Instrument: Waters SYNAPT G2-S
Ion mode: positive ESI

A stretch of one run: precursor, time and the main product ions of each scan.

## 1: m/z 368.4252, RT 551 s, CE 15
BEGIN PEAKS
- 145.096 : 42
- 146.974 : 43
- 147.113 : 23
- 149.132 : 24
- 162.023 : 26
- 165.066 : 37
- 179.051 : 23
- 184.998 : 24
- 191.102 : 35
- 199.967 : 26
- 205.162 : 35
- 245.096 : 23
- 282.277 : 114
- 291.058 : 24
- 300.875 : 35
- 326.292 : 31
- 333.284 : 76
- 354.266 : 51
- 368.426 : 999
END PEAKS

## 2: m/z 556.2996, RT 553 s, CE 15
BEGIN PEAKS
- 131.083 : 813
- 150.029 : 534
- 150.972 : 860
- 184.890 : 488
- 199.038 : 488
- 218.983 : 790
- 231.964 : 604
- 260.819 : 511
- 271.126 : 511
- 275.812 : 697
- 277.099 : 883
- 284.083 : 999
- 294.101 : 534
- 338.810 : 534
- 354.826 : 767
- 356.184 : 697
- 368.154 : 534
- 380.805 : 558
- 396.706 : 558
- 426.822 : 534
- 490.807 : 883
- 496.850 : 534
END PEAKS

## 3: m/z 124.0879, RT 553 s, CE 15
BEGIN PEAKS
- 123.094 : 999
END PEAKS

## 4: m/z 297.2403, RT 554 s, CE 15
BEGIN PEAKS
- 103.876 : 143
- 105.113 : 151
- 106.052 : 152
- 110.012 : 143
- 120.002 : 287
- 162.906 : 161
- 169.791 : 161
- 172.007 : 229
- 216.945 : 220
- 223.822 : 322
- 241.235 : 175
- 248.292 : 143
- 251.149 : 152
- 253.844 : 184
- 260.076 : 148
- 274.278 : 166
- 279.015 : 215
- 279.186 : 148
- 282.013 : 264
- 288.902 : 148
- 291.239 : 197
- 297.241 : 999
END PEAKS

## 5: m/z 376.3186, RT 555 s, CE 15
BEGIN PEAKS
- 107.069 : 25
- 125.905 : 30
- 144.992 : 36
- 166.070 : 41
- 171.083 : 38
- 184.895 : 24
- 185.057 : 43
- 210.112 : 19
- 216.186 : 18
- 235.844 : 26
- 264.195 : 24
- 274.143 : 43
- 275.703 : 24
- 281.880 : 60
- 310.982 : 44
- 319.108 : 28
- 336.326 : 46
- 340.414 : 23
- 342.805 : 20
- 346.786 : 20
- 360.239 : 28
- 376.319 : 999
END PEAKS

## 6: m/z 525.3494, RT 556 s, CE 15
BEGIN PEAKS
- 153.183 : 16
- 183.007 : 17
- 184.889 : 55
- 190.850 : 19
- 226.218 : 24
- 252.877 : 20
- 252.883 : 19
- 310.277 : 16
- 327.041 : 17
- 353.136 : 19
- 355.225 : 17
- 366.798 : 19
- 366.890 : 17
- 410.063 : 19
- 411.906 : 20
- 414.231 : 41
- 441.170 : 20
- 461.100 : 17
- 488.695 : 20
- 497.335 : 25
- 511.414 : 29
- 525.349 : 999
END PEAKS

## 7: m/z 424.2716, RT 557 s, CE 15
BEGIN PEAKS
- 159.797 : 514
- 166.085 : 220
- 178.918 : 397
- 184.886 : 543
- 198.155 : 220
- 199.020 : 529
- 221.220 : 338
- 272.158 : 294
- 310.663 : 470
- 344.207 : 294
- 365.191 : 309
- 369.167 : 441
- 375.838 : 264
- 385.176 : 999
- 386.177 : 436
- 386.185 : 872
END PEAKS

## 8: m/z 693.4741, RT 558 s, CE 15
BEGIN PEAKS
- 169.020 : 18
- 281.860 : 12
- 310.968 : 13
- 316.973 : 20
- 334.656 : 14
- 345.705 : 21
- 350.723 : 13
- 384.153 : 13
- 386.888 : 16
- 399.224 : 16
- 519.198 : 16
- 543.419 : 17
- 553.767 : 14
- 568.809 : 12
- 570.321 : 14
- 591.967 : 13
- 603.899 : 13
- 619.856 : 14
- 621.884 : 26
- 640.335 : 13
- 682.727 : 15
- 693.473 : 999
END PEAKS

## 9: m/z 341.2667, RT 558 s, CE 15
BEGIN PEAKS
- 108.081 : 57
- 111.121 : 72
- 115.054 : 152
- 130.850 : 107
- 148.158 : 48
- 211.986 : 111
- 219.055 : 82
- 219.947 : 60
- 224.033 : 54
- 226.218 : 51
- 239.180 : 67
- 254.842 : 57
- 260.125 : 89
- 260.973 : 63
- 281.257 : 95
- 282.083 : 57
- 284.024 : 67
- 314.834 : 51
- 318.281 : 149
- 318.332 : 82
- 333.306 : 76
- 341.268 : 999
END PEAKS

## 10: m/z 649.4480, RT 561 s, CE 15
BEGIN PEAKS
- 158.967 : 312
- 177.167 : 232
- 200.863 : 259
- 214.838 : 223
- 244.888 : 250
- 248.031 : 419
- 297.277 : 268
- 303.950 : 214
- 353.148 : 259
- 374.301 : 232
- 389.650 : 223
- 407.844 : 553
- 424.752 : 259
- 450.364 : 286
- 500.743 : 348
- 538.729 : 241
- 564.697 : 277
- 571.192 : 259
- 628.738 : 393
- 634.639 : 250
- 649.439 : 999
- 649.457 : 449
END PEAKS

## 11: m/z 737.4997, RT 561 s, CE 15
BEGIN PEAKS
- 156.044 : 390
- 175.036 : 359
- 184.894 : 422
- 198.942 : 406
- 226.958 : 406
- 325.098 : 453
- 332.268 : 437
- 337.118 : 500
- 388.138 : 406
- 415.907 : 375
- 438.835 : 375
- 440.122 : 375
- 460.746 : 578
- 464.306 : 515
- 469.804 : 359
- 490.888 : 406
- 579.711 : 390
- 616.708 : 390
- 623.376 : 437
- 699.231 : 406
- 719.112 : 437
- 737.505 : 999
END PEAKS

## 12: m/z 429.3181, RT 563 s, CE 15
BEGIN PEAKS
- 311.298 : 11
- 429.318 : 999
END PEAKS

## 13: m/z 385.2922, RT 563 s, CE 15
BEGIN PEAKS
- 115.037 : 5
- 184.891 : 6
- 200.861 : 6
- 200.973 : 5
- 385.292 : 999
END PEAKS

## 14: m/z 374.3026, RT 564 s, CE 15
BEGIN PEAKS
- 115.096 : 322
- 176.106 : 322
- 184.887 : 403
- 205.178 : 258
- 225.103 : 242
- 229.175 : 403
- 231.075 : 467
- 240.917 : 370
- 255.121 : 226
- 285.771 : 338
- 297.795 : 387
- 302.183 : 531
- 302.191 : 259
- 303.193 : 338
- 307.189 : 419
- 312.297 : 709
- 335.131 : 370
- 335.242 : 999
- 340.109 : 628
- 360.103 : 338
- 374.305 : 774
END PEAKS

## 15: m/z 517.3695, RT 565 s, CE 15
BEGIN PEAKS
- 171.150 : 72
- 184.890 : 76
- 205.061 : 90
- 265.017 : 134
- 267.019 : 83
- 275.197 : 79
- 282.054 : 72
- 309.196 : 87
- 321.134 : 108
- 327.232 : 83
- 327.969 : 148
- 327.986 : 126
- 385.166 : 94
- 385.270 : 101
- 403.152 : 119
- 406.124 : 94
- 446.394 : 94
- 464.789 : 177
- 467.306 : 242
- 482.788 : 249
- 494.436 : 101
- 517.374 : 999
END PEAKS

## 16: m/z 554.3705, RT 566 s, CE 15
BEGIN PEAKS
- 108.117 : 15
- 146.967 : 23
- 165.887 : 16
- 236.153 : 16
- 290.067 : 18
- 307.063 : 16
- 317.266 : 20
- 328.221 : 18
- 364.992 : 19
- 369.717 : 14
- 397.418 : 14
- 414.414 : 19
- 427.223 : 16
- 489.904 : 14
- 499.082 : 15
- 502.205 : 26
- 504.864 : 14
- 507.471 : 20
- 529.314 : 16
- 530.043 : 20
- 543.131 : 18
- 554.370 : 999
END PEAKS

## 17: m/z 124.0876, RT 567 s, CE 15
BEGIN PEAKS
- 107.062 : 765
- 111.001 : 999
- 115.882 : 319
- 124.087 : 744
END PEAKS

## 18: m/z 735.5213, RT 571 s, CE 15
BEGIN PEAKS
- 158.963 : 5
- 258.822 : 5
- 420.119 : 8
- 460.373 : 5
- 483.281 : 5
- 583.133 : 5
- 641.219 : 6
- 668.962 : 6
- 714.576 : 6
- 717.423 : 6
- 719.936 : 6
- 735.520 : 999
END PEAKS

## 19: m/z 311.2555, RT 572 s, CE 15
BEGIN PEAKS
- 132.083 : 35
- 149.021 : 32
- 155.072 : 30
- 155.085 : 32
- 156.042 : 20
- 158.092 : 16
- 161.094 : 19
- 172.114 : 20
- 179.068 : 38
- 182.070 : 19
- 196.099 : 22
- 219.263 : 26
- 225.069 : 21
- 229.110 : 23
- 235.127 : 19
- 243.116 : 17
- 256.143 : 27
- 262.053 : 22
- 265.229 : 20
- 280.152 : 39
- 295.119 : 16
- 311.255 : 999
END PEAKS

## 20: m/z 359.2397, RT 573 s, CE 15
BEGIN PEAKS
- 119.084 : 39
- 145.890 : 36
- 158.964 : 40
- 174.993 : 33
- 181.094 : 26
- 184.892 : 20
- 185.114 : 21
- 187.054 : 26
- 213.145 : 21
- 217.786 : 81
- 222.246 : 20
- 222.903 : 47
- 234.240 : 39
- 255.142 : 47
- 255.158 : 27
- 275.026 : 20
- 293.119 : 27
- 316.122 : 21
- 319.112 : 56
- 359.239 : 999
END PEAKS

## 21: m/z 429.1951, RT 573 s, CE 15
BEGIN PEAKS
- 128.066 : 450
- 142.938 : 164
- 158.964 : 442
- 184.888 : 319
- 189.017 : 164
- 189.167 : 229
- 191.021 : 213
- 207.042 : 156
- 225.884 : 180
- 226.953 : 197
- 245.156 : 311
- 253.080 : 156
- 292.274 : 237
- 307.021 : 156
- 311.296 : 999
- 312.293 : 246
- 313.289 : 221
- 327.226 : 225
- 344.133 : 156
- 359.784 : 205
- 410.405 : 229
- 429.200 : 352
END PEAKS

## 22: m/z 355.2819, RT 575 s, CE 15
BEGIN PEAKS
- 106.075 : 34
- 109.917 : 18
- 113.073 : 22
- 114.945 : 19
- 150.871 : 17
- 161.147 : 24
- 166.853 : 16
- 168.844 : 18
- 170.938 : 22
- 184.887 : 22
- 202.041 : 20
- 228.043 : 17
- 252.205 : 18
- 256.261 : 24
- 261.995 : 24
- 274.836 : 19
- 293.129 : 17
- 305.353 : 19
- 315.045 : 25
- 344.219 : 25
- 345.789 : 21
- 355.281 : 999
END PEAKS

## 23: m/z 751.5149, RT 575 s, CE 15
BEGIN PEAKS
- 230.201 : 73
- 238.116 : 135
- 311.294 : 62
- 338.039 : 83
- 343.218 : 67
- 356.737 : 89
- 451.233 : 65
- 462.470 : 87
- 466.750 : 65
- 470.376 : 87
- 491.241 : 87
- 496.313 : 100
- 505.277 : 79
- 569.333 : 81
- 585.813 : 158
- 596.740 : 67
- 631.075 : 92
- 676.093 : 79
- 692.863 : 81
- 741.214 : 77
- 751.507 : 536
- 751.520 : 999
END PEAKS

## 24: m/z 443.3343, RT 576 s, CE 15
BEGIN PEAKS
- 164.962 : 37
- 184.890 : 275
- 200.867 : 97
- 203.108 : 37
- 205.779 : 67
- 242.923 : 55
- 246.880 : 42
- 255.203 : 40
- 264.052 : 47
- 290.151 : 64
- 302.107 : 55
- 302.142 : 57
- 304.854 : 77
- 312.116 : 45
- 325.982 : 50
- 327.670 : 35
- 347.788 : 59
- 353.173 : 99
- 425.281 : 62
- 443.332 : 999
END PEAKS

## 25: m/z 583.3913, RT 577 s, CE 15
BEGIN PEAKS
- 181.014 : 12
- 184.890 : 15
- 196.987 : 9
- 199.174 : 17
- 200.861 : 13
- 242.929 : 11
- 256.018 : 9
- 290.071 : 8
- 309.135 : 9
- 313.057 : 10
- 358.739 : 9
- 359.255 : 9
- 422.744 : 9
- 485.455 : 9
- 507.416 : 9
- 515.194 : 13
- 519.282 : 20
- 544.444 : 9
- 551.577 : 16
- 564.868 : 8
- 581.011 : 12
- 583.392 : 999
END PEAKS

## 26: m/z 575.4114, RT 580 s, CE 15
BEGIN PEAKS
- 167.070 : 93
- 198.996 : 126
- 233.174 : 97
- 250.909 : 163
- 262.861 : 85
- 270.272 : 149
- 271.106 : 93
- 272.017 : 108
- 289.143 : 100
- 299.186 : 122
- 301.084 : 145
- 302.211 : 167
- 316.766 : 85
- 419.455 : 156
- 435.412 : 137
- 463.962 : 130
- 464.707 : 85
- 502.830 : 85
- 517.309 : 160
- 547.587 : 78
- 569.787 : 93
- 575.414 : 999
END PEAKS

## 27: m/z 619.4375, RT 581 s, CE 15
BEGIN PEAKS
- 136.125 : 283
- 165.875 : 292
- 191.049 : 358
- 217.842 : 377
- 223.073 : 254
- 240.037 : 462
- 245.881 : 302
- 290.179 : 236
- 343.133 : 367
- 352.829 : 245
- 409.067 : 415
- 416.986 : 367
- 417.009 : 415
- 420.785 : 283
- 449.276 : 377
- 475.338 : 386
- 476.302 : 264
- 477.315 : 631
- 505.943 : 236
- 579.139 : 236
- 584.448 : 405
- 619.435 : 999
END PEAKS

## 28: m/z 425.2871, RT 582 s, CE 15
BEGIN PEAKS
- 118.975 : 72
- 149.017 : 50
- 157.085 : 68
- 165.993 : 68
- 184.889 : 133
- 224.025 : 68
- 258.013 : 75
- 273.031 : 68
- 300.354 : 57
- 301.134 : 96
- 301.144 : 190
- 309.351 : 61
- 311.252 : 280
- 317.114 : 61
- 325.134 : 57
- 343.135 : 115
- 345.135 : 122
- 368.165 : 61
- 385.179 : 290
- 387.247 : 115
- 404.219 : 79
- 425.285 : 999
END PEAKS

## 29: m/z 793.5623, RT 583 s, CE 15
BEGIN PEAKS
- 250.071 : 6
- 346.023 : 6
- 380.907 : 7
- 393.999 : 5
- 403.278 : 5
- 431.338 : 6
- 448.176 : 6
- 485.446 : 5
- 570.309 : 7
- 694.218 : 5
- 713.866 : 7
- 757.529 : 6
- 793.563 : 999
END PEAKS

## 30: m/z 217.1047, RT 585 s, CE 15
BEGIN PEAKS
- 101.945 : 266
- 111.066 : 250
- 119.063 : 466
- 125.082 : 233
- 128.064 : 999
- 132.068 : 466
- 135.079 : 250
- 158.083 : 649
- 161.105 : 316
- 170.096 : 932
- 174.130 : 549
- 188.079 : 250
- 190.073 : 366
- 202.137 : 466
- 217.105 : 212
END PEAKS

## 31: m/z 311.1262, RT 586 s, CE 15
BEGIN PEAKS
- 133.980 : 999
- 138.938 : 929
- 142.940 : 824
- 148.111 : 508
- 158.041 : 543
- 166.007 : 596
- 174.013 : 736
- 184.884 : 526
- 188.915 : 666
- 191.082 : 565
- 192.224 : 806
- 200.102 : 719
- 208.813 : 579
- 214.139 : 736
- 225.214 : 596
- 231.776 : 526
- 249.115 : 648
- 252.146 : 719
- 255.036 : 543
- 270.745 : 859
- 271.282 : 543
- 306.277 : 526
END PEAKS

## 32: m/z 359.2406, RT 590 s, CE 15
BEGIN PEAKS
- 109.078 : 48
- 119.086 : 74
- 152.991 : 33
- 162.999 : 30
- 163.121 : 24
- 189.055 : 92
- 212.040 : 31
- 215.090 : 33
- 253.005 : 52
- 285.744 : 36
- 313.203 : 40
- 359.241 : 999
END PEAKS

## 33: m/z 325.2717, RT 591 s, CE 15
BEGIN PEAKS
- 110.118 : 108
- 122.990 : 147
- 128.034 : 118
- 136.024 : 141
- 140.982 : 187
- 149.831 : 151
- 166.857 : 151
- 186.131 : 121
- 186.887 : 154
- 188.078 : 131
- 193.986 : 108
- 197.120 : 108
- 221.246 : 111
- 239.017 : 134
- 247.119 : 108
- 256.997 : 147
- 271.131 : 161
- 293.168 : 138
- 300.928 : 111
- 312.093 : 177
- 316.245 : 111
- 325.272 : 999
END PEAKS

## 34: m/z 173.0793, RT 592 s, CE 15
BEGIN PEAKS
- 104.983 : 761
- 117.060 : 999
- 118.061 : 424
- 130.066 : 833
- 131.064 : 523
- 144.087 : 380
- 145.089 : 928
- 146.094 : 523
- 148.131 : 452
- 157.042 : 571
- 159.091 : 357
- 173.080 : 380
END PEAKS

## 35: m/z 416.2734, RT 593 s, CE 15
BEGIN PEAKS
- 127.117 : 278
- 171.025 : 259
- 180.985 : 351
- 184.893 : 999
- 202.121 : 278
- 218.853 : 314
- 232.100 : 407
- 234.805 : 278
- 248.127 : 426
- 283.260 : 389
- 307.193 : 296
- 320.100 : 500
- 335.903 : 259
- 375.265 : 555
- 377.441 : 259
END PEAKS

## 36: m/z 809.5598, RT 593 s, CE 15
BEGIN PEAKS
- 128.952 : 681
- 158.964 : 999
- 182.962 : 477
- 216.926 : 613
- 232.898 : 500
- 266.841 : 818
- 274.872 : 590
- 318.855 : 636
- 328.849 : 545
- 336.834 : 869
- 384.747 : 500
- 489.553 : 477
- 529.269 : 681
- 539.093 : 477
- 560.911 : 454
- 560.951 : 522
- 669.305 : 500
- 693.755 : 659
- 703.874 : 500
- 719.745 : 749
- 763.194 : 999
- 807.925 : 704
END PEAKS

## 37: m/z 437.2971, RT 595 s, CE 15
BEGIN PEAKS
- 119.842 : 26
- 138.005 : 23
- 186.190 : 22
- 252.018 : 25
- 311.254 : 22
- 323.044 : 23
- 332.867 : 24
- 337.256 : 24
- 338.228 : 29
- 342.316 : 28
- 350.089 : 28
- 371.164 : 26
- 378.714 : 24
- 382.325 : 28
- 410.416 : 22
- 412.075 : 27
- 421.717 : 22
- 426.109 : 27
- 426.440 : 22
- 431.912 : 24
- 434.496 : 23
- 437.297 : 999
END PEAKS

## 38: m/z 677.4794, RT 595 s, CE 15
BEGIN PEAKS
- 120.002 : 29
- 144.927 : 22
- 193.934 : 24
- 200.865 : 47
- 216.868 : 20
- 237.036 : 20
- 242.248 : 21
- 343.408 : 20
- 347.788 : 31
- 393.228 : 28
- 412.296 : 24
- 468.736 : 27
- 471.810 : 38
- 473.024 : 26
- 541.418 : 19
- 549.733 : 25
- 571.937 : 24
- 589.718 : 29
- 628.186 : 29
- 641.440 : 20
- 671.666 : 28
- 677.481 : 999
END PEAKS

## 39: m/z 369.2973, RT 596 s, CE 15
BEGIN PEAKS
- 106.087 : 123
- 145.097 : 287
- 148.110 : 98
- 174.967 : 300
- 184.890 : 124
- 186.910 : 137
- 238.085 : 98
- 238.877 : 137
- 242.046 : 111
- 259.198 : 131
- 260.245 : 137
- 262.328 : 124
- 270.099 : 98
- 271.156 : 98
- 288.096 : 91
- 324.367 : 98
- 327.229 : 111
- 328.960 : 98
- 369.294 : 999
- 369.301 : 419
END PEAKS

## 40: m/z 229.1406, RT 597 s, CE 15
BEGIN PEAKS
- 104.048 : 567
- 119.060 : 405
- 119.069 : 675
- 136.049 : 781
- 144.082 : 864
- 145.076 : 810
- 147.091 : 999
- 148.089 : 972
- 149.007 : 513
- 150.119 : 729
- 167.074 : 621
- 171.092 : 917
- 174.075 : 756
- 211.059 : 513
- 213.109 : 648
- 213.139 : 621
- 216.137 : 405
- 229.142 : 405
END PEAKS

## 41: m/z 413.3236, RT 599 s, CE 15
BEGIN PEAKS
- 121.957 : 22
- 123.844 : 27
- 157.890 : 12
- 182.122 : 21
- 205.833 : 16
- 209.190 : 13
- 211.089 : 12
- 245.223 : 12
- 249.305 : 22
- 262.963 : 14
- 280.814 : 13
- 284.164 : 12
- 291.021 : 15
- 298.767 : 14
- 301.140 : 14
- 309.925 : 14
- 325.725 : 12
- 329.055 : 13
- 337.928 : 16
- 374.976 : 13
- 383.942 : 12
- 413.325 : 999
END PEAKS

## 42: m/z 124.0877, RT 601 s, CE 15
BEGIN PEAKS
- 124.092 : 999
END PEAKS

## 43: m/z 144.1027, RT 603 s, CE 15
BEGIN PEAKS
- 102.054 : 944
- 103.956 : 416
- 106.910 : 666
- 107.027 : 444
- 109.900 : 444
- 115.844 : 527
- 116.980 : 583
- 117.129 : 944
- 118.839 : 527
- 119.874 : 750
- 121.003 : 611
- 121.960 : 500
- 122.036 : 666
- 123.923 : 500
- 129.139 : 888
- 130.114 : 611
- 131.124 : 500
- 133.842 : 999
- 133.991 : 583
- 144.105 : 777
END PEAKS

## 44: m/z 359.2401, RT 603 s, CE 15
BEGIN PEAKS
- 108.917 : 19
- 193.083 : 27
- 222.141 : 24
- 231.869 : 18
- 236.755 : 55
- 249.113 : 15
- 252.121 : 62
- 258.183 : 17
- 260.850 : 19
- 263.116 : 29
- 286.940 : 21
- 292.300 : 59
- 295.037 : 18
- 303.119 : 24
- 313.205 : 19
- 319.264 : 19
- 320.703 : 31
- 327.360 : 25
- 338.226 : 32
- 339.918 : 16
- 353.029 : 17
- 359.240 : 999
END PEAKS

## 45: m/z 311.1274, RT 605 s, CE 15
BEGIN PEAKS
- 139.089 : 517
- 145.088 : 517
- 148.086 : 782
- 164.012 : 792
- 185.101 : 826
- 188.120 : 724
- 196.112 : 551
- 200.106 : 620
- 204.114 : 722
- 221.082 : 999
- 241.199 : 689
- 252.073 : 482
- 284.126 : 551
END PEAKS

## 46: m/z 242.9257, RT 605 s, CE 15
BEGIN PEAKS
- 116.064 : 416
- 121.080 : 395
- 124.087 : 437
- 143.070 : 728
- 148.065 : 500
- 163.087 : 395
- 165.093 : 395
- 169.091 : 479
- 172.114 : 354
- 174.920 : 291
- 184.111 : 437
- 190.136 : 728
- 225.005 : 520
- 226.054 : 999
- 229.147 : 333
END PEAKS

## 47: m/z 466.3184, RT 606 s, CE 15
BEGIN PEAKS
- 128.957 : 9
- 142.995 : 12
- 155.923 : 10
- 191.235 : 13
- 216.998 : 8
- 230.256 : 11
- 243.853 : 8
- 257.833 : 8
- 288.911 : 14
- 339.922 : 12
- 351.829 : 9
- 382.167 : 9
- 390.729 : 8
- 409.989 : 9
- 411.234 : 9
- 419.958 : 11
- 426.316 : 8
- 438.431 : 9
- 440.235 : 9
- 440.723 : 13
- 448.063 : 8
- 466.318 : 999
END PEAKS

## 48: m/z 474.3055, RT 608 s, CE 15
BEGIN PEAKS
- 115.089 : 377
- 135.003 : 932
- 144.926 : 466
- 149.072 : 422
- 184.889 : 821
- 200.868 : 622
- 224.027 : 400
- 226.944 : 333
- 283.266 : 444
- 288.123 : 511
- 320.374 : 999
- 331.772 : 666
- 343.137 : 577
- 363.770 : 599
- 435.346 : 311
- 436.282 : 466
- 458.340 : 355
END PEAKS

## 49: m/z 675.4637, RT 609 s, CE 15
BEGIN PEAKS
- 128.954 : 404
- 168.984 : 425
- 184.893 : 659
- 232.030 : 468
- 249.875 : 510
- 262.204 : 468
- 269.865 : 553
- 278.836 : 361
- 310.910 : 489
- 324.168 : 531
- 336.828 : 744
- 337.835 : 446
- 346.240 : 425
- 350.716 : 404
- 412.788 : 999
- 419.310 : 446
- 422.210 : 404
- 490.384 : 383
- 506.915 : 531
- 534.121 : 404
- 647.938 : 510
- 675.455 : 404
END PEAKS

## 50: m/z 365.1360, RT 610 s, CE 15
BEGIN PEAKS
- 122.028 : 340
- 214.106 : 361
- 218.847 : 425
- 250.086 : 659
- 252.118 : 425
- 261.057 : 680
- 276.705 : 510
- 279.120 : 425
- 280.118 : 510
- 310.180 : 999
- 327.084 : 319
END PEAKS

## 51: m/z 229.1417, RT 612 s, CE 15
BEGIN PEAKS
- 115.057 : 175
- 117.059 : 375
- 120.057 : 187
- 121.093 : 500
- 123.056 : 200
- 126.037 : 275
- 131.073 : 372
- 142.081 : 312
- 146.069 : 262
- 150.084 : 287
- 154.079 : 500
- 159.103 : 287
- 162.103 : 249
- 163.101 : 437
- 170.084 : 300
- 173.028 : 237
- 174.127 : 262
- 203.090 : 262
- 209.865 : 387
- 213.117 : 999
END PEAKS

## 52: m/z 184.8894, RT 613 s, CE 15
BEGIN PEAKS
- 104.954 : 343
- 118.050 : 611
- 120.083 : 389
- 124.117 : 999
- 146.081 : 259
- 147.094 : 296
- 152.024 : 481
- 159.080 : 370
- 170.096 : 296
END PEAKS

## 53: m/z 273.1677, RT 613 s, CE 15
BEGIN PEAKS
- 105.072 : 200
- 106.065 : 234
- 107.964 : 237
- 122.099 : 674
- 131.071 : 187
- 134.081 : 187
- 141.060 : 225
- 150.104 : 487
- 174.093 : 250
- 175.109 : 247
- 176.140 : 234
- 185.080 : 250
- 187.991 : 325
- 189.122 : 300
- 211.244 : 212
- 212.186 : 487
- 215.119 : 237
- 218.082 : 874
- 231.973 : 250
- 259.120 : 200
- 273.165 : 999
END PEAKS

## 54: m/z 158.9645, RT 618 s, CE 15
BEGIN PEAKS
- 115.055 : 758
- 116.050 : 500
- 120.096 : 757
- 121.074 : 466
- 127.055 : 533
- 130.065 : 666
- 132.076 : 999
- 147.094 : 500
END PEAKS

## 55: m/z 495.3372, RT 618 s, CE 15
BEGIN PEAKS
- 158.967 : 14
- 251.132 : 6
- 314.305 : 5
- 360.896 : 7
- 378.444 : 6
- 495.339 : 999
END PEAKS

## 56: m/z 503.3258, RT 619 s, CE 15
BEGIN PEAKS
- 101.915 : 746
- 118.931 : 508
- 123.841 : 493
- 125.890 : 552
- 127.895 : 999
- 128.022 : 522
- 171.975 : 552
- 196.936 : 672
- 214.821 : 508
- 217.115 : 597
- 265.273 : 538
- 329.095 : 567
- 331.084 : 732
- 334.045 : 612
- 362.675 : 627
- 421.027 : 836
- 432.798 : 597
- 434.368 : 612
- 453.957 : 761
- 468.162 : 508
- 494.196 : 612
- 503.323 : 687
END PEAKS

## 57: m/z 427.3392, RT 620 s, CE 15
BEGIN PEAKS
- 122.926 : 44
- 147.066 : 83
- 158.963 : 79
- 232.010 : 38
- 233.992 : 65
- 260.274 : 35
- 288.097 : 54
- 299.693 : 38
- 304.935 : 85
- 311.296 : 98
- 313.763 : 35
- 315.155 : 54
- 320.246 : 87
- 356.293 : 56
- 357.086 : 62
- 368.121 : 37
- 371.245 : 46
- 373.175 : 46
- 399.811 : 60
- 413.127 : 50
- 417.217 : 44
- 427.339 : 999
END PEAKS

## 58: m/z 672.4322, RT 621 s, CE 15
BEGIN PEAKS
- 106.953 : 75
- 122.926 : 87
- 158.967 : 79
- 178.989 : 75
- 232.808 : 118
- 268.097 : 87
- 302.849 : 111
- 313.126 : 174
- 317.070 : 87
- 329.249 : 115
- 358.793 : 111
- 395.331 : 134
- 399.758 : 134
- 404.356 : 265
- 468.867 : 75
- 478.781 : 115
- 481.402 : 107
- 513.692 : 91
- 557.119 : 233
- 604.303 : 95
- 636.391 : 158
- 672.430 : 999
END PEAKS

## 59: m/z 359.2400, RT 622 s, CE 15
BEGIN PEAKS
- 139.072 : 22
- 149.027 : 64
- 172.941 : 30
- 183.113 : 34
- 201.866 : 35
- 206.020 : 45
- 224.032 : 77
- 245.103 : 30
- 269.190 : 22
- 311.252 : 32
- 343.145 : 42
- 351.789 : 30
- 359.241 : 999
END PEAKS

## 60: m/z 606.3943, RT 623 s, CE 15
BEGIN PEAKS
- 102.114 : 22
- 153.974 : 23
- 200.859 : 32
- 216.840 : 23
- 218.834 : 31
- 235.787 : 28
- 241.157 : 25
- 306.030 : 33
- 315.833 : 22
- 357.857 : 38
- 377.212 : 25
- 395.418 : 25
- 417.305 : 23
- 438.367 : 24
- 464.350 : 24
- 476.065 : 37
- 489.134 : 24
- 491.058 : 29
- 536.225 : 30
- 544.402 : 34
- 587.830 : 63
- 606.395 : 999
END PEAKS
